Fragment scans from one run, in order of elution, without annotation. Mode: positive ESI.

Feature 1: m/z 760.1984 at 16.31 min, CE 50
tall, above 40% of base peak: 501.2534

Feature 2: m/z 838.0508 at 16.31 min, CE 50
tall, above 40% of base peak: 99.0536, 110.0714, 120.0810, 434.2821
medium, 10-40%: 262.2981

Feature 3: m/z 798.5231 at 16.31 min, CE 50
tall, above 40% of base peak: 403.9091, 535.9480, 628.3261, 654.3638, 767.4501, 773.4467

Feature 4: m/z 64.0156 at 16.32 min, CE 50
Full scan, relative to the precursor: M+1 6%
tall, above 40% of base peak: 41.2952, 42.2310, 42.7926, 43.4268, 44.1443, 44.6631, 47.8283, 48.1222, 49.0506, 50.0888, 51.4354, 52.7073, 60.4872, 60.5815, 60.6890, 62.5004

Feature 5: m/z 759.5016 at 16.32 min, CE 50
tall, above 40% of base peak: 488.6971, 555.0659, 575.8059, 654.3609

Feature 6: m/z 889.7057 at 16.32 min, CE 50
tall, above 40% of base peak: 553.3083, 697.3596

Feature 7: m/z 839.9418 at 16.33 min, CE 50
tall, above 40% of base peak: 110.0712
medium, 10-40%: 109.7369, 120.0812, 129.1025
short, below 10%: 163.5636

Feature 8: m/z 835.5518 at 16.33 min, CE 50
tall, above 40% of base peak: 654.1610

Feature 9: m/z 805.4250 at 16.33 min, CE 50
tall, above 40% of base peak: 802.4725

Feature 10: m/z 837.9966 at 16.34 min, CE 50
tall, above 40% of base peak: 110.0716
medium, 10-40%: 173.9342, 226.0113, 258.8056, 280.8692, 325.0496, 822.3913, 822.6168

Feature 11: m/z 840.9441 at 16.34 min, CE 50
tall, above 40% of base peak: 553.3104, 654.3586, 767.4377
medium, 10-40%: 400.1601, 445.2105, 467.1889, 524.2463, 538.2261, 546.2601, 554.2957, 655.3616, 656.3700, 749.4445, 768.4448, 772.4302, 773.4232, 820.4825, 821.4775

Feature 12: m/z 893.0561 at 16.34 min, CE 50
tall, above 40% of base peak: 637.3404, 654.3608, 767.4486, 772.4439, 820.4921

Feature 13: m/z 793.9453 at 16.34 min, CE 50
tall, above 40% of base peak: 84.0807, 96.0951, 110.0714, 190.4396

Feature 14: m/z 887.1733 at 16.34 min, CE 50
tall, above 40% of base peak: 110.0712
medium, 10-40%: 120.0812, 129.1024, 770.4409

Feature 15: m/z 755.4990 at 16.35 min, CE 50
tall, above 40% of base peak: 94.0305, 102.0208, 104.9489, 240.0071, 428.3480, 440.5074, 461.4030, 591.9137

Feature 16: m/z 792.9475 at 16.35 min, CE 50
tall, above 40% of base peak: 94.2121, 110.0715, 168.3508, 182.5581, 225.4543

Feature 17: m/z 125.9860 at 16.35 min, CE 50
tall, above 40% of base peak: 45.9505, 84.9597, 108.0437

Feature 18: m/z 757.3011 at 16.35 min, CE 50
tall, above 40% of base peak: 467.1907, 553.3117, 654.3613, 750.4354
medium, 10-40%: 445.2100, 513.2697, 527.8048, 538.2286, 593.3370, 608.0147, 621.3304, 637.3242, 649.3546, 656.3586, 669.3519, 693.3834, 749.4346

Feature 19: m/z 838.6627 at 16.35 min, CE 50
tall, above 40% of base peak: 808.0277

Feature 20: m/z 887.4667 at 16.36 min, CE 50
tall, above 40% of base peak: 491.3539, 639.2797, 711.3684

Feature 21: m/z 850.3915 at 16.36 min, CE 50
tall, above 40% of base peak: 524.1021, 590.9941, 749.4576, 767.4423

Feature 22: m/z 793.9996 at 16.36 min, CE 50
tall, above 40% of base peak: 84.0804, 89.9892, 110.0709, 128.1423, 129.1030, 258.2319, 311.9685, 642.0613

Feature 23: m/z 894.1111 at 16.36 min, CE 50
tall, above 40% of base peak: 453.1269, 504.6972, 654.3513, 767.4407, 768.4308

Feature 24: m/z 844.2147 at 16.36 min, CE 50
tall, above 40% of base peak: 467.1837, 654.3619, 655.3571, 767.4406, 798.4401, 836.4455
medium, 10-40%: 412.2164, 466.2785, 488.2695

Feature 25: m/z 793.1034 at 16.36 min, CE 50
tall, above 40% of base peak: 86.0961, 110.0713, 228.4300, 343.3112

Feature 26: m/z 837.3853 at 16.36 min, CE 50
tall, above 40% of base peak: 110.0716
medium, 10-40%: 120.0806, 129.1029, 141.1378, 155.8253, 187.1807, 536.4262

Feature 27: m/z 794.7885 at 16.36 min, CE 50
tall, above 40% of base peak: 118.9817, 132.0905, 205.7719, 234.8778, 255.9849, 569.2996

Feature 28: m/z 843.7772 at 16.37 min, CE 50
tall, above 40% of base peak: 553.3140, 554.2988, 654.3685, 767.4500, 772.4250, 815.4471, 841.1670
medium, 10-40%: 726.3973

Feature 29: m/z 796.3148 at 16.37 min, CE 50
tall, above 40% of base peak: 461.6778, 537.7991, 654.3549, 767.4370, 773.4290, 794.7729

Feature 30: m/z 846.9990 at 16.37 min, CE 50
tall, above 40% of base peak: 417.7101, 479.2408, 654.3580

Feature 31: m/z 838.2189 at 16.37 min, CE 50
tall, above 40% of base peak: 110.0714
medium, 10-40%: 102.9366, 347.9956, 397.7685, 412.3173

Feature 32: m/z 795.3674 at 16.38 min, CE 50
tall, above 40% of base peak: 84.0810, 121.8782, 160.3133, 460.9501

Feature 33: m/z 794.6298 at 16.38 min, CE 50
tall, above 40% of base peak: 86.0962, 110.0716, 368.5504, 412.1204

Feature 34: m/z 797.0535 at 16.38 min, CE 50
tall, above 40% of base peak: 553.3134, 654.3574, 767.4402
medium, 10-40%: 400.1652, 441.1909, 445.2112, 467.1888, 599.3323, 620.8526, 637.3254, 656.3702, 749.4468, 766.4023, 768.4490, 772.4286, 772.9267, 773.4321, 773.9310

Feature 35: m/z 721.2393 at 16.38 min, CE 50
tall, above 40% of base peak: 452.2806, 516.1251

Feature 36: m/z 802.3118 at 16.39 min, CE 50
tall, above 40% of base peak: 774.9743

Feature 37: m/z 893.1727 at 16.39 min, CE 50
tall, above 40% of base peak: 654.3580, 655.3758, 727.3885, 767.4528
medium, 10-40%: 506.2488

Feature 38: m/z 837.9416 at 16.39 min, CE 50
tall, above 40% of base peak: 104.7736, 110.0713, 114.0975, 170.5862, 249.5477, 676.0253

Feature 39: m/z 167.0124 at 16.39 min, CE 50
tall, above 40% of base peak: 84.9596
medium, 10-40%: 125.9868
short, below 10%: 134.1703

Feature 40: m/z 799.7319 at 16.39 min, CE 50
tall, above 40% of base peak: 440.1873, 440.5849, 538.2457, 654.3638, 655.6467, 767.4415

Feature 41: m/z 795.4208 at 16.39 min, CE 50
tall, above 40% of base peak: 84.0810, 87.8833, 110.0713, 129.1014, 655.4505

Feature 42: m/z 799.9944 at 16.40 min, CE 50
tall, above 40% of base peak: 432.6494, 620.0322, 654.3610, 767.4509, 800.0018

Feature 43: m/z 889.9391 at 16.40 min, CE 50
tall, above 40% of base peak: 553.3134, 654.3607, 767.4475
medium, 10-40%: 449.2498, 456.2498, 467.1868, 484.2860, 510.8248, 518.2747, 536.2712, 621.3488, 693.3832, 772.4236, 798.4176, 820.4835, 863.9562

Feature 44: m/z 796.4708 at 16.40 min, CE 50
tall, above 40% of base peak: 637.3335, 654.3610, 655.3550, 682.3712, 749.4450, 767.4453
medium, 10-40%: 553.3140, 656.3661, 772.4296, 775.4198

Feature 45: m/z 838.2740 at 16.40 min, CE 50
tall, above 40% of base peak: 110.0712
medium, 10-40%: 101.8761, 120.0810, 129.1022, 200.8041, 500.5962, 560.5933

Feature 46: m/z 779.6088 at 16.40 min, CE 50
tall, above 40% of base peak: 412.5779, 633.0719, 725.9324, 779.6104

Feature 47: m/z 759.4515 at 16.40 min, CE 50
tall, above 40% of base peak: 432.2349

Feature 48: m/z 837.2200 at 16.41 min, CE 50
tall, above 40% of base peak: 110.0711
medium, 10-40%: 120.0807, 141.8228, 465.8078

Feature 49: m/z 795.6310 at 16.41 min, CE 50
tall, above 40% of base peak: 84.0807, 86.0967, 110.0715, 120.0805
medium, 10-40%: 129.1028, 177.9025, 339.3843, 346.7794, 404.6619, 424.2285, 752.1075

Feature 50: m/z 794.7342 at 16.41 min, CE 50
tall, above 40% of base peak: 84.0810, 120.0817, 149.8965, 365.7378, 438.9250, 564.0096

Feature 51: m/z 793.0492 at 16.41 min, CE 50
tall, above 40% of base peak: 84.0809, 311.7185, 449.8780, 450.6781, 511.2107

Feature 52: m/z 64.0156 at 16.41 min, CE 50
tall, above 40% of base peak: 49.5057, 50.3196

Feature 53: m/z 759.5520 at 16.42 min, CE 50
tall, above 40% of base peak: 654.3618, 759.5594

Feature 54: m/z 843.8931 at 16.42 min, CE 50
tall, above 40% of base peak: 448.9777, 510.1396, 553.3115, 654.3590, 767.4396, 773.4213, 792.4099

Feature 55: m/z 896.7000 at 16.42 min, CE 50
tall, above 40% of base peak: 767.4454, 772.9189

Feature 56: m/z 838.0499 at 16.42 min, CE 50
tall, above 40% of base peak: 110.0717, 120.0810
medium, 10-40%: 213.3970, 229.6481

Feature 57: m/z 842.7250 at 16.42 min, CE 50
tall, above 40% of base peak: 490.3088, 637.3425, 654.3638, 656.3653, 757.4362, 767.4376, 773.4254

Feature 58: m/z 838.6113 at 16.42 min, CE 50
tall, above 40% of base peak: 110.0708, 120.0810
medium, 10-40%: 129.1029, 269.2715

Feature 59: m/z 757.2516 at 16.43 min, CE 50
tall, above 40% of base peak: 453.2074, 467.1925, 538.2239, 553.3090, 637.3337, 654.3618
medium, 10-40%: 568.6323, 607.3493, 612.3903, 655.3624, 735.4000

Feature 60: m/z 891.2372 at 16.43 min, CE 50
tall, above 40% of base peak: 654.3555, 655.3658, 749.4404, 767.4435, 768.4449, 772.4241, 820.4866, 866.5087
medium, 10-40%: 400.1655, 467.1885, 524.2490, 553.3088, 554.2896, 637.3322, 656.3660, 750.4261, 791.4119, 813.4186

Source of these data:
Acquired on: Thermo Orbitrap Exploris 240
This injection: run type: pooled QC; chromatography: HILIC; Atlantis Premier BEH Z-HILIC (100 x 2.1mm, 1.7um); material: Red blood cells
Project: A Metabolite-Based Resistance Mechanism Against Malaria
